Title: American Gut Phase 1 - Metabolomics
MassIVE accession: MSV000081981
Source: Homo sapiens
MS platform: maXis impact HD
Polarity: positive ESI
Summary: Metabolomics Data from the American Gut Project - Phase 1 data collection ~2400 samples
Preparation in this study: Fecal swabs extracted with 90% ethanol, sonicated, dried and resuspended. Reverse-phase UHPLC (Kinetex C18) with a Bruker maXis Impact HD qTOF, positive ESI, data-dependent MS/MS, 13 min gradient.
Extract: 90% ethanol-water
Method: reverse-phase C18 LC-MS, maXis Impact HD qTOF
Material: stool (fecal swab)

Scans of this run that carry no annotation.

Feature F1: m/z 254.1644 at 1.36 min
Masse 254.1612, Int. 100; Masse 237.1339, Int. 3; Masse 196.1156, Int. 10; Masse 195.1131, Int. 76; Masse 194.1296, Int. 6; Masse 167.1182, Int. 11; Masse 125.0717, Int. 5

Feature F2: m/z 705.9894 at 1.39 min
Masse 705.9838, Int. 49; Masse 703.9580, Int. 8; Masse 685.9845, Int. 10; Masse 645.0026, Int. 10; Masse 644.0087, Int. 100; Masse 637.3264, Int. 9; Masse 602.0247, Int. 15; Masse 593.9812, Int. 11; Masse 583.5556, Int. 10; Masse 444.3331, Int. 12

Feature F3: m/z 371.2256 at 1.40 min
Masse 297.0486, Int. 5; Masse 255.1660, Int. 17; Masse 254.1631, Int. 100; Masse 196.1172, Int. 11; Masse 196.0246, Int. 6; Masse 195.1122, Int. 55; Masse 167.1194, Int. 5; Masse 144.0678, Int. 5; Masse 125.0713, Int. 6; Masse 118.0887, Int. 44

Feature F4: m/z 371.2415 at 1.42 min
Masse 371.2410, Int. 10; Masse 255.1616, Int. 17; Masse 254.1611, Int. 100; Masse 242.9730, Int. 10; Masse 195.1130, Int. 26; Masse 168.1243, Int. 7; Masse 167.1195, Int. 8; Masse 119.0868, Int. 7; Masse 118.0871, Int. 62; Masse 110.0699, Int. 7

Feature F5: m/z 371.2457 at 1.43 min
Masse 371.2409, Int. 21; Masse 369.2201, Int. 8; Masse 320.8740, Int. 5; Masse 255.1647, Int. 26; Masse 254.1627, Int. 100; Masse 203.1731, Int. 6; Masse 195.1107, Int. 22; Masse 167.1211, Int. 10; Masse 154.0808, Int. 7; Masse 118.0861, Int. 93

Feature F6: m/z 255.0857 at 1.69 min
Masse 196.1167, Int. 15; Masse 195.1131, Int. 100; Masse 194.1313, Int. 5; Masse 167.1182, Int. 15; Masse 125.0714, Int. 8

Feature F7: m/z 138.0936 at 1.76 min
Masse 138.0909, Int. 100; Masse 135.0498, Int. 11; Masse 123.0638, Int. 9; Masse 122.0674, Int. 10; Masse 121.0644, Int. 7; Masse 120.0830, Int. 7; Masse 116.9691, Int. 7

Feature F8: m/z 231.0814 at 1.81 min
Masse 231.0854, Int. 100; Masse 213.1908, Int. 5; Masse 192.9405, Int. 2; Masse 161.0103, Int. 3; Masse 159.0477, Int. 3; Masse 105.0377, Int. 4; Masse 85.0284, Int. 11; Masse 81.0687, Int. 3

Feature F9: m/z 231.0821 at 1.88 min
Masse 231.0836, Int. 100; Masse 213.0674, Int. 1; Masse 209.9931, Int. 2; Masse 207.1237, Int. 2; Masse 180.0870, Int. 2; Masse 175.1198, Int. 2; Masse 174.0800, Int. 1; Masse 173.0811, Int. 10; Masse 115.1116, Int. 2; Masse 85.0281, Int. 14

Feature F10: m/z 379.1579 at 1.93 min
Masse 379.1578, Int. 100; Masse 341.1693, Int. 20; Masse 341.0754, Int. 9; Masse 335.1000, Int. 8; Masse 332.2207, Int. 7; Masse 265.0597, Int. 13; Masse 229.9355, Int. 10; Masse 217.1040, Int. 13; Masse 145.0169, Int. 7; Masse 130.0535, Int. 11

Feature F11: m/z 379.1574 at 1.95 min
Masse 379.1580, Int. 100; Masse 377.1906, Int. 8; Masse 374.0807, Int. 7; Masse 341.1828, Int. 6; Masse 294.1512, Int. 6; Masse 217.1031, Int. 12; Masse 216.1225, Int. 7; Masse 141.0174, Int. 6; Masse 133.0202, Int. 6; Masse 110.9754, Int. 6

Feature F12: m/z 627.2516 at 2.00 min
Masse 625.0289, Int. 21; Masse 624.0316, Int. 100; Masse 509.2285, Int. 7; Masse 351.9717, Int. 10; Masse 292.1051, Int. 18; Masse 287.9473, Int. 6; Masse 274.0919, Int. 29; Masse 245.9362, Int. 10; Masse 228.8167, Int. 6; Masse 208.9760, Int. 9

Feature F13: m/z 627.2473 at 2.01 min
Masse 625.0355, Int. 9; Masse 624.0327, Int. 100; Masse 623.0307, Int. 9; Masse 505.1203, Int. 6; Masse 292.1034, Int. 9; Masse 274.0921, Int. 23; Masse 269.9338, Int. 8; Masse 204.0875, Int. 15; Masse 197.0415, Int. 7; Masse 186.0737, Int. 6

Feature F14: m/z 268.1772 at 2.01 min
Masse 268.1787, Int. 56; Masse 227.0240, Int. 11; Masse 222.9374, Int. 8; Masse 212.1469, Int. 7; Masse 195.1142, Int. 100; Masse 167.1198, Int. 14; Masse 154.0762, Int. 7; Masse 136.0575, Int. 8; Masse 125.0723, Int. 8; Masse 95.0131, Int. 7

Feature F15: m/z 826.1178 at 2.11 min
Masse 644.0071, Int. 10; Masse 623.0370, Int. 8; Masse 622.0315, Int. 100; Masse 539.0042, Int. 4; Masse 206.1011, Int. 7; Masse 205.0976, Int. 20; Masse 188.0713, Int. 18

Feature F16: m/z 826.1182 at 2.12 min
Masse 623.0278, Int. 14; Masse 622.0284, Int. 100; Masse 558.0222, Int. 4; Masse 475.9950, Int. 5; Masse 206.1028, Int. 4; Masse 205.0975, Int. 34; Masse 188.0699, Int. 31; Masse 132.0795, Int. 5

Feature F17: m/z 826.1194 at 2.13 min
Masse 623.0321, Int. 19; Masse 622.0284, Int. 100; Masse 540.0043, Int. 7; Masse 205.0982, Int. 16; Masse 189.0702, Int. 7; Masse 188.0713, Int. 30; Masse 146.0587, Int. 6

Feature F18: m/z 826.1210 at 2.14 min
Masse 623.0375, Int. 15; Masse 622.0317, Int. 100; Masse 621.9730, Int. 5; Masse 540.0057, Int. 6; Masse 205.0966, Int. 41; Masse 188.0699, Int. 25

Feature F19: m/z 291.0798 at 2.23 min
Masse 289.0905, Int. 100; Masse 231.0830, Int. 10; Masse 203.0490, Int. 8; Masse 195.0510, Int. 7; Masse 189.0458, Int. 8; Masse 188.0431, Int. 8; Masse 177.0051, Int. 8; Masse 132.0908, Int. 7; Masse 132.0684, Int. 8; Masse 119.0806, Int. 7

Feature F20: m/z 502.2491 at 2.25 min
Masse 502.2539, Int. 30; Masse 500.2504, Int. 11; Masse 499.0009, Int. 8; Masse 465.1909, Int. 8; Masse 433.0015, Int. 8; Masse 427.9867, Int. 8; Masse 426.1546, Int. 8; Masse 422.4082, Int. 11; Masse 389.0092, Int. 8; Masse 187.1085, Int. 100

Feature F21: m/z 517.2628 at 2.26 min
Masse 517.2612, Int. 69; Masse 403.1968, Int. 41; Masse 402.1983, Int. 100; Masse 384.1891, Int. 60; Masse 374.2143, Int. 20; Masse 303.1360, Int. 22; Masse 285.1187, Int. 33; Masse 275.1351, Int. 27; Masse 202.0824, Int. 61; Masse 157.0615, Int. 22

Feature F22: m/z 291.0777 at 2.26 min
Masse 291.0816, Int. 45; Masse 289.0904, Int. 100; Masse 280.0168, Int. 4; Masse 259.0120, Int. 6; Masse 231.0908, Int. 9; Masse 225.0650, Int. 5; Masse 207.0504, Int. 6; Masse 115.0082, Int. 7

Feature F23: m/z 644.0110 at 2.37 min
Masse 644.0128, Int. 100; Masse 641.0063, Int. 23; Masse 602.0306, Int. 9; Masse 558.4665, Int. 12; Masse 515.2886, Int. 9; Masse 487.1188, Int. 11; Masse 482.1464, Int. 10; Masse 455.1021, Int. 11; Masse 390.9797, Int. 10; Masse 272.0429, Int. 9

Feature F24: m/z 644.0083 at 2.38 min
Masse 644.0060, Int. 100; Masse 640.9891, Int. 9; Masse 602.0228, Int. 22; Masse 562.0191, Int. 8; Masse 556.0750, Int. 8; Masse 541.9676, Int. 7; Masse 508.6139, Int. 10; Masse 493.2399, Int. 7; Masse 295.1129, Int. 11; Masse 155.0417, Int. 14

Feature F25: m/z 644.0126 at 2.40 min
Masse 644.0110, Int. 100; Masse 642.2613, Int. 8; Masse 640.9927, Int. 8; Masse 602.0075, Int. 10; Masse 557.8860, Int. 8; Masse 545.0725, Int. 14; Masse 520.2253, Int. 12; Masse 439.8641, Int. 7; Masse 229.0900, Int. 8; Masse 117.0787, Int. 8

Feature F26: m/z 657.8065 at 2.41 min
Masse 319.0851, Int. 15; Masse 292.1043, Int. 24; Masse 275.0863, Int. 16; Masse 274.0950, Int. 100; Masse 215.1368, Int. 34; Masse 212.0898, Int. 14; Masse 204.0859, Int. 41; Masse 186.0745, Int. 18; Masse 172.0618, Int. 14; Masse 168.0677, Int. 17

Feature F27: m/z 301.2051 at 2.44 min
Masse 284.1774, Int. 13; Masse 283.1749, Int. 100; Masse 177.1121, Int. 12; Masse 133.0856, Int. 23; Masse 89.0596, Int. 25

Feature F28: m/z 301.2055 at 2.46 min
Masse 284.1782, Int. 17; Masse 283.1747, Int. 100; Masse 177.1119, Int. 14; Masse 133.0862, Int. 25; Masse 89.0592, Int. 26

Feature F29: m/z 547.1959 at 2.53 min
Masse 547.1970, Int. 100; Masse 544.2569, Int. 13; Masse 527.1803, Int. 10; Masse 488.5856, Int. 8; Masse 443.0869, Int. 8; Masse 431.6678, Int. 9; Masse 401.1004, Int. 8; Masse 382.0890, Int. 8; Masse 217.0546, Int. 8; Masse 213.1241, Int. 9

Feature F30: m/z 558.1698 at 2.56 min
Masse 556.2645, Int. 33; Masse 555.2632, Int. 100; Masse 555.2018, Int. 4; Masse 393.2128, Int. 19

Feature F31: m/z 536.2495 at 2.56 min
Masse 536.2432, Int. 29; Masse 533.1641, Int. 18; Masse 426.0156, Int. 14; Masse 395.2423, Int. 11; Masse 372.2264, Int. 22; Masse 371.2286, Int. 100; Masse 371.1647, Int. 12; Masse 177.1151, Int. 23; Masse 133.0863, Int. 40; Masse 89.0584, Int. 44

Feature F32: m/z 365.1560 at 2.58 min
Masse 365.1581, Int. 100; Masse 363.1636, Int. 28; Masse 321.1227, Int. 2; Masse 305.1542, Int. 4; Masse 257.0733, Int. 2; Masse 249.1310, Int. 2; Masse 239.7599, Int. 2; Masse 211.0707, Int. 3; Masse 197.1618, Int. 2; Masse 153.0952, Int. 3

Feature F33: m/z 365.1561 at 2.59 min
Masse 365.1584, Int. 32; Masse 363.1632, Int. 100; Masse 305.1576, Int. 10

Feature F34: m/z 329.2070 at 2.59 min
Masse 327.2018, Int. 91; Masse 283.1754, Int. 8; Masse 239.1509, Int. 9; Masse 221.1401, Int. 9; Masse 178.1151, Int. 5; Masse 177.1124, Int. 44; Masse 134.0890, Int. 10; Masse 133.0859, Int. 100; Masse 90.0628, Int. 6; Masse 89.0595, Int. 97

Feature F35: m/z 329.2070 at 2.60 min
Masse 327.2014, Int. 82; Masse 283.1741, Int. 6; Masse 239.1471, Int. 8; Masse 221.1371, Int. 7; Masse 178.1161, Int. 6; Masse 177.1127, Int. 38; Masse 134.0891, Int. 10; Masse 133.0859, Int. 100; Masse 90.0622, Int. 5; Masse 89.0595, Int. 91

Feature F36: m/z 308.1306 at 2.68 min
Masse 308.1320, Int. 91; Masse 277.0897, Int. 7; Masse 251.0845, Int. 7; Masse 233.0726, Int. 8; Masse 227.1044, Int. 100; Masse 207.0515, Int. 6; Masse 205.0906, Int. 33; Masse 189.0520, Int. 7; Masse 163.0242, Int. 7; Masse 85.0288, Int. 6

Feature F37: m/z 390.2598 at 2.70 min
Masse 388.2542, Int. 17; Masse 373.2329, Int. 5; Masse 372.2313, Int. 24; Masse 371.2280, Int. 100; Masse 221.1396, Int. 6; Masse 205.0916, Int. 9; Masse 177.1123, Int. 20; Masse 133.0861, Int. 38; Masse 89.0596, Int. 41

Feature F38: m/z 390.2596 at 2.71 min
Masse 388.2544, Int. 15; Masse 373.2339, Int. 5; Masse 372.2309, Int. 22; Masse 371.2278, Int. 100; Masse 221.1377, Int. 5; Masse 205.0915, Int. 7; Masse 177.1123, Int. 20; Masse 133.0859, Int. 38; Masse 89.0595, Int. 39

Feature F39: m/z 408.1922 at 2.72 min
Masse 408.1925, Int. 100; Masse 350.1869, Int. 9; Masse 349.1837, Int. 52

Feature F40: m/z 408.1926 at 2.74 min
Masse 408.1929, Int. 100; Masse 350.1876, Int. 10; Masse 349.1835, Int. 58

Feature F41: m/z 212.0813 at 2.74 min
Masse 212.0802, Int. 100; Masse 207.0603, Int. 4; Masse 195.1263, Int. 6; Masse 183.0776, Int. 11; Masse 176.0700, Int. 4; Masse 161.0636, Int. 13; Masse 155.0466, Int. 5; Masse 139.0508, Int. 13; Masse 135.0778, Int. 4; Masse 126.0432, Int. 5

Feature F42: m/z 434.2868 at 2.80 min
Masse 432.2812, Int. 32; Masse 417.2611, Int. 5; Masse 416.2579, Int. 23; Masse 415.2540, Int. 100; Masse 227.1055, Int. 6; Masse 221.1387, Int. 6; Masse 177.1123, Int. 21; Masse 133.0860, Int. 38; Masse 89.0595, Int. 38

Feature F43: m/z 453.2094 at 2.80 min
Masse 453.2101, Int. 100; Masse 451.2151, Int. 25; Masse 393.2102, Int. 5

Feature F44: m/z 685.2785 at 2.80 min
Masse 416.2583, Int. 22; Masse 415.2542, Int. 100; Masse 271.0302, Int. 7; Masse 177.1134, Int. 13; Masse 156.0113, Int. 8; Masse 133.0856, Int. 14; Masse 89.0601, Int. 16

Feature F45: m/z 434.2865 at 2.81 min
Masse 432.2800, Int. 31; Masse 417.2594, Int. 4; Masse 416.2575, Int. 20; Masse 415.2542, Int. 100; Masse 221.1391, Int. 6; Masse 177.1123, Int. 19; Masse 133.0860, Int. 35; Masse 89.0596, Int. 31

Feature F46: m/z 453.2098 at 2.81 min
Masse 453.2111, Int. 22; Masse 451.2152, Int. 100; Masse 393.2109, Int. 14

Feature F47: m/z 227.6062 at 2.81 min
Masse 207.0553, Int. 36; Masse 206.0896, Int. 9; Masse 205.0924, Int. 100; Masse 190.0444, Int. 8; Masse 189.0414, Int. 26; Masse 183.0771, Int. 36; Masse 174.0727, Int. 26; Masse 163.0268, Int. 41; Masse 161.0646, Int. 55; Masse 145.0143, Int. 18

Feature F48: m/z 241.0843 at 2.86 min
Masse 241.0846, Int. 100; Masse 212.0806, Int. 11; Masse 203.0729, Int. 18; Masse 190.0700, Int. 18; Masse 183.0788, Int. 14; Masse 181.0621, Int. 10; Masse 168.0554, Int. 26; Masse 155.0502, Int. 8; Masse 146.0406, Int. 21; Masse 139.0520, Int. 10

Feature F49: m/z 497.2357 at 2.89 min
Masse 497.2358, Int. 100; Masse 495.2395, Int. 1; Masse 476.6631, Int. 1; Masse 476.2078, Int. 1; Masse 363.1608, Int. 1; Masse 334.0961, Int. 1; Masse 256.0928, Int. 1; Masse 160.0430, Int. 3; Masse 84.0835, Int. 1; Masse 81.0364, Int. 1

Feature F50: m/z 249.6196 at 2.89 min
Masse 233.0700, Int. 23; Masse 227.1047, Int. 100; Masse 207.0552, Int. 39; Masse 205.0923, Int. 35; Masse 196.0872, Int. 12; Masse 189.0431, Int. 23; Masse 183.0799, Int. 26; Masse 163.0270, Int. 23; Masse 161.0651, Int. 20; Masse 145.0165, Int. 20

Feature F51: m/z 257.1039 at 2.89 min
Masse 257.1032, Int. 100; Masse 249.0399, Int. 6; Masse 205.0171, Int. 14; Masse 204.0718, Int. 27; Masse 182.0591, Int. 15; Masse 179.0015, Int. 7; Masse 160.9917, Int. 7; Masse 160.0466, Int. 33; Masse 147.0372, Int. 27; Masse 138.0327, Int. 13

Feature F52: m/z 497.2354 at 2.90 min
Masse 497.2383, Int. 39; Masse 495.2409, Int. 100; Masse 437.2375, Int. 12

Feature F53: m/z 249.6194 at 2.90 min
Masse 233.0688, Int. 30; Masse 227.1039, Int. 100; Masse 207.0549, Int. 33; Masse 205.0912, Int. 26; Masse 189.0459, Int. 12; Masse 183.0764, Int. 29; Masse 181.0405, Int. 7; Masse 163.0285, Int. 17; Masse 161.0653, Int. 35; Masse 145.0175, Int. 16

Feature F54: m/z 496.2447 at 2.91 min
Masse 496.2441, Int. 100; Masse 438.2378, Int. 8; Masse 437.2354, Int. 49

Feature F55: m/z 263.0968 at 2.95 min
Masse 263.0970, Int. 100; Masse 234.0920, Int. 13; Masse 225.0890, Int. 21; Masse 212.0788, Int. 11; Masse 203.0738, Int. 13; Masse 181.0643, Int. 7; Masse 168.0537, Int. 20; Masse 161.0643, Int. 7; Masse 159.0508, Int. 8; Masse 146.0421, Int. 10

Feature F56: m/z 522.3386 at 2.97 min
Masse 522.3401, Int. 6; Masse 520.3330, Int. 88; Masse 505.3116, Int. 5; Masse 504.3097, Int. 23; Masse 503.3068, Int. 100; Masse 271.1309, Int. 7; Masse 221.1385, Int. 6; Masse 177.1123, Int. 23; Masse 133.0861, Int. 45; Masse 89.0595, Int. 41

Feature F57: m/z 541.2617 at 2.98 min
Masse 541.2627, Int. 100; Masse 503.3124, Int. 1; Masse 404.1014, Int. 1; Masse 323.1443, Int. 1; Masse 289.2031, Int. 1; Masse 275.1015, Int. 1; Masse 228.9323, Int. 1

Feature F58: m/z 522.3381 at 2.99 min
Masse 522.3385, Int. 5; Masse 520.3330, Int. 90; Masse 505.3121, Int. 5; Masse 504.3096, Int. 22; Masse 503.3066, Int. 100; Masse 271.1314, Int. 5; Masse 221.1383, Int. 8; Masse 177.1124, Int. 21; Masse 133.0860, Int. 46; Masse 89.0595, Int. 41

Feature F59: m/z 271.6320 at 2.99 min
Masse 251.0811, Int. 28; Masse 249.1188, Int. 100; Masse 233.0704, Int. 44; Masse 227.1040, Int. 44; Masse 207.0531, Int. 23; Masse 189.0436, Int. 34; Masse 183.0799, Int. 21; Masse 163.0284, Int. 26; Masse 161.0647, Int. 36; Masse 145.0180, Int. 20

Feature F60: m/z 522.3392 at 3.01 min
Masse 522.3387, Int. 5; Masse 520.3326, Int. 99; Masse 505.3115, Int. 6; Masse 504.3094, Int. 24; Masse 503.3062, Int. 100; Masse 265.1660, Int. 5; Masse 221.1380, Int. 7; Masse 177.1125, Int. 25; Masse 133.0858, Int. 45; Masse 89.0597, Int. 39
